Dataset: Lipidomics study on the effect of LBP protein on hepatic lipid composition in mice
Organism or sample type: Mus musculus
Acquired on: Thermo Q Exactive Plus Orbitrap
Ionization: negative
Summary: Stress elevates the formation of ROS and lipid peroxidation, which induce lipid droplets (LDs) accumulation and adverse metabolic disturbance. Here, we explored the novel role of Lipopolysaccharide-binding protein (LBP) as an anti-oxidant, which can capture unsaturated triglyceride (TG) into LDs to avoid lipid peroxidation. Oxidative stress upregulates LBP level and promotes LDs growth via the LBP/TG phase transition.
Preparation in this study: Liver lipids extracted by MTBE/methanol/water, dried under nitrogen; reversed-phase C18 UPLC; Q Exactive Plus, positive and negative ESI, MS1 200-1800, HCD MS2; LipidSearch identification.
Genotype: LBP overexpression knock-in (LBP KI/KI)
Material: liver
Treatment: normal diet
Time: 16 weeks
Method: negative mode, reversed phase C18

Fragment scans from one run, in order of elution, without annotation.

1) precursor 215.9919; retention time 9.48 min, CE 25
Intense, >30%	215.991
Faint, <10%	144.007

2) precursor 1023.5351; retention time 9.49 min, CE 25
Intense, >30%	887.560
Moderate, 10-30%	283.261, 241.010, 305.247, 419.253
Faint, <10%	581.304, 222.999, 887.759, 315.045, 102.955, 955.518, 603.290, 110.929, 297.036, 105.127, 137.877

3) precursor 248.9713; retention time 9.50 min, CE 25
Intense, >30%	248.971
Moderate, 10-30%	112.984
Faint, <10%	180.911, 95.126

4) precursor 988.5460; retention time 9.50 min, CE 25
Intense, >30%	112.984
Faint, <10%	675.211, 685.221, 607.544, 676.223, 708.217, 734.910, 441.488, 85.894, 88.904, 113.060

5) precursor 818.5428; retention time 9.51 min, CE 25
Intense, >30%	305.246, 768.548, 255.231
Faint, <10%	480.305, 305.287, 279.232, 83.112, 573.567

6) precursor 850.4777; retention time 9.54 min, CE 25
Intense, >30%	279.231, 714.504, 255.231
Moderate, 10-30%	782.496
Faint, <10%	452.277, 327.232, 112.984, 790.536, 686.610, 241.009, 175.079, 110.927, 144.876, 140.010, 152.995, 588.462, 168.025

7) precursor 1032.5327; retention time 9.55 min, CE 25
Intense, >30%	112.984
Moderate, 10-30%	180.971
Faint, <10%	248.957, 261.889, 78.048, 579.930, 160.943, 224.933

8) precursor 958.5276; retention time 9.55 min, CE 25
Intense, >30%	174.954, 146.959
Faint, <10%	118.965, 146.158, 86.898, 183.819

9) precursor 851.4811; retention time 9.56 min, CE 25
Intense, >30%	279.231, 715.507, 280.234, 255.231
Moderate, 10-30%	256.236, 714.508, 783.497
Faint, <10%	327.230, 452.276, 112.984, 144.884, 77.059, 715.647

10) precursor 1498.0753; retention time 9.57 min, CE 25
Intense, >30%	279.231, 714.503
Moderate, 10-30%	255.231
Faint, <10%	110.933, 704.723, 217.998, 211.220

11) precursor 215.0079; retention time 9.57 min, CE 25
Intense, >30%	215.008
Faint, <10%	215.056, 215.126

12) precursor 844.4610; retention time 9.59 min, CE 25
Intense, >30%	844.462
Moderate, 10-30%	279.231, 536.228, 297.998, 327.231, 269.246, 409.187, 560.228, 776.518
Faint, <10%	96.958, 305.246, 255.231, 283.241, 794.567, 714.513, 466.292, 174.075, 317.990, 409.503, 236.867, 682.138

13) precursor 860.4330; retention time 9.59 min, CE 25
Intense, >30%	552.199, 768.423, 112.984, 508.208
Moderate, 10-30%	576.197, 524.206, 285.977, 303.228, 144.862, 530.191, 860.436, 279.230, 419.402, 134.939, 102.955

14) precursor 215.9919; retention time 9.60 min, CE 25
Intense, >30%	215.991
Faint, <10%	144.007

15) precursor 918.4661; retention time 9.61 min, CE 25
Intense, >30%	279.231, 714.502
Moderate, 10-30%	112.984, 255.232, 782.491, 452.277
Faint, <10%	542.169, 110.919

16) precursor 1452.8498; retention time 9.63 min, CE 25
Intense, >30%	306.081, 279.231, 714.501, 255.230
Moderate, 10-30%	87.006, 262.089, 959.005, 1100.158, 587.228, 931.351, 241.778, 80.959

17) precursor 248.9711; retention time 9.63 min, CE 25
Intense, >30%	248.971, 112.984
Moderate, 10-30%	180.911
Faint, <10%	136.908, 227.283, 180.972

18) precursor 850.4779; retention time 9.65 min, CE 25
Intense, >30%	279.231, 714.507, 255.232
Moderate, 10-30%	327.231, 790.533, 452.275
Faint, <10%	782.493, 110.926, 334.365, 318.704, 225.039, 126.827

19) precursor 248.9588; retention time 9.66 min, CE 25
Intense, >30%	112.984
Moderate, 10-30%	180.910
Faint, <10%	136.908, 154.972, 211.249

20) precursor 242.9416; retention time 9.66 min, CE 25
Intense, >30%	174.954
Moderate, 10-30%	146.959
Faint, <10%	225.148, 189.006, 113.023

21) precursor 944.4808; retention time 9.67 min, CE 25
Intense, >30%	279.231, 740.521, 281.247, 112.984
Moderate, 10-30%	808.499
Faint, <10%	478.292, 212.935

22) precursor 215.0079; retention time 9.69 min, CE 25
Intense, >30%	215.008
Faint, <10%	214.958

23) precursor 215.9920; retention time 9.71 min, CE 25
Intense, >30%	215.992
Faint, <10%	144.007

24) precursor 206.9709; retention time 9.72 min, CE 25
Intense, >30%	162.981, 206.971
Moderate, 10-30%	118.991
Faint, <10%	164.894, 121.028, 161.044, 138.999, 163.075, 160.946

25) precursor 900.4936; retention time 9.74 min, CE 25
Intense, >30%	301.215, 764.520, 283.262
Moderate, 10-30%	832.506, 257.226, 112.984, 303.229
Faint, <10%	480.309, 419.256, 427.751, 568.602, 592.820, 152.993, 110.935, 192.003

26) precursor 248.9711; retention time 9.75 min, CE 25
Intense, >30%	248.971, 112.984
Moderate, 10-30%	180.911
Faint, <10%	136.908, 180.971, 126.903, 110.061, 110.917, 215.793, 174.862

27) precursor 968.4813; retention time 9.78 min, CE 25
Intense, >30%	764.517, 301.216, 112.984, 283.262
Moderate, 10-30%	832.510, 329.247, 480.301, 255.231, 124.025, 257.225
Faint, <10%	144.891, 132.160

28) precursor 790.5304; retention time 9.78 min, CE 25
Intense, >30%	303.231, 355.262, 267.231, 790.524, 255.231, 301.215, 307.262, 309.279, 730.535
Moderate, 10-30%	281.246, 190.098, 202.937, 372.248, 181.175, 407.070, 109.850, 89.096

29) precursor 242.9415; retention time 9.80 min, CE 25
Intense, >30%	174.954
Moderate, 10-30%	146.959
Faint, <10%	189.006, 225.147, 125.095

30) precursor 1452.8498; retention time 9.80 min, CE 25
Intense, >30%	306.081, 409.696, 797.870, 592.359
